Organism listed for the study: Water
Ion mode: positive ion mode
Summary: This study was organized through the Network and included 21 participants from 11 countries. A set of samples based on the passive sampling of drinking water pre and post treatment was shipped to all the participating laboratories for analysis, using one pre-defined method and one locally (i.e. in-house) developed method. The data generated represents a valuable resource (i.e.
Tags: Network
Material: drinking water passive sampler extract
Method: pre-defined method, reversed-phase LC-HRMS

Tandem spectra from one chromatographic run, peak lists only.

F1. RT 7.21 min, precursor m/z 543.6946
59.060:100 69.033:4 91.054:3 152.107:4 179.118:16

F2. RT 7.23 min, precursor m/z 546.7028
59.060:100 69.033:3 91.054:3 152.107:4 179.118:10

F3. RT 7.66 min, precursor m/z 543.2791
45.033:17 55.017:3 55.054:6 59.060:100 65.038:5 67.054:4 69.033:4 70.065:3 77.038:8 79.054:6 81.069:4 83.049:4 89.059:3 91.054:10 93.069:5 95.049:3 95.085:3 105.069:7 107.085:4 109.064:4 115.054:5 119.085:5 121.064:3 123.080:3 128.062:4 131.085:3 133.100:3 145.101:3

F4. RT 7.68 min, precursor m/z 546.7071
45.033:18 55.017:3 55.054:6 58.065:3 59.060:100 65.038:4 67.054:4 69.033:4 70.065:3 77.038:8 79.054:6 81.069:4 83.049:4 89.059:3 91.054:9 93.069:5 95.049:4 95.085:4 99.044:3 105.069:6 107.085:4 109.064:4 115.054:5 119.085:5 121.064:3 123.080:3 128.062:4 135.080:3

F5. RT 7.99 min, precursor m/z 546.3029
55.017:4 55.053:6 59.060:100 65.038:4 67.053:5 69.033:5 70.065:3 77.038:10 79.054:7 81.069:4 83.049:4 91.054:12 93.069:5 95.048:4 95.085:4 99.044:4 105.069:8 107.085:5 109.064:5 115.053:5 119.085:6 121.064:4 123.080:4 128.062:5 129.069:4 131.085:4 135.080:4 145.100:4

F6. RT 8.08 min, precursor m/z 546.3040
55.017:4 55.053:7 59.060:100 65.038:4 67.054:6 69.033:6 70.065:4 77.038:9 79.054:7 81.069:5 83.049:4 86.059:4 91.054:12 93.069:6 95.048:4 95.085:4 98.060:4 99.044:4 105.069:8 107.085:5 109.064:5 115.053:5 119.085:6 121.064:4 128.062:5 131.085:4 133.100:4 145.100:4

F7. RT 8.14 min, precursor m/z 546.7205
45.033:4 59.060:100 89.059:11 91.054:5 105.069:4 115.054:3 128.062:3 133.086:8 317.145:7

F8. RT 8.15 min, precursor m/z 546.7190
45.033:5 59.060:100 89.059:11 91.054:5 105.069:4 115.053:3 128.062:4 133.086:8 317.145:7

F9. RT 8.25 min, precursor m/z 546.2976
45.033:5 55.053:7 59.060:100 65.038:4 67.053:5 69.033:5 77.038:9 79.054:7 81.069:5 83.048:4 91.054:13 93.069:6 95.049:4 95.085:4 98.060:6 99.044:4 105.069:8 107.085:5 109.064:5 115.054:5 119.085:6 121.064:4 123.080:4 128.062:5 129.069:4 131.084:4 143.085:4 145.100:4

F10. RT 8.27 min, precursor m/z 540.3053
45.033:9 55.053:7 59.060:100 65.038:4 67.053:5 69.033:5 77.038:9 79.054:7 81.069:5 86.060:4 89.059:6 91.054:13 93.069:6 95.085:4 98.060:6 105.069:9 107.085:5 109.064:5 115.054:6 119.085:6 121.064:5 123.080:4 128.062:5 129.069:4 131.085:4 133.100:4 135.081:4 145.100:4

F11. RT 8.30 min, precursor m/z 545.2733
45.033:11 55.017:4 55.053:7 59.060:100 65.038:4 67.053:5 69.033:5 77.038:10 79.054:7 81.069:5 83.048:5 89.059:9 91.054:13 93.069:6 95.085:4 98.060:5 105.069:8 107.085:6 109.064:5 115.053:6 119.085:6 121.064:4 128.062:5 129.069:4 131.084:4 133.100:4 135.081:4 145.101:4

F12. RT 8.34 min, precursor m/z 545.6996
45.033:6 55.017:4 55.053:8 59.060:100 65.038:4 67.053:5 69.033:5 77.038:10 79.054:8 81.069:5 83.049:4 91.054:13 93.069:6 95.049:4 95.085:4 99.044:4 105.069:9 107.085:6 109.064:5 115.054:6 119.085:7 121.064:4 123.080:4 128.062:5 129.069:4 131.085:5 133.100:4 145.100:4
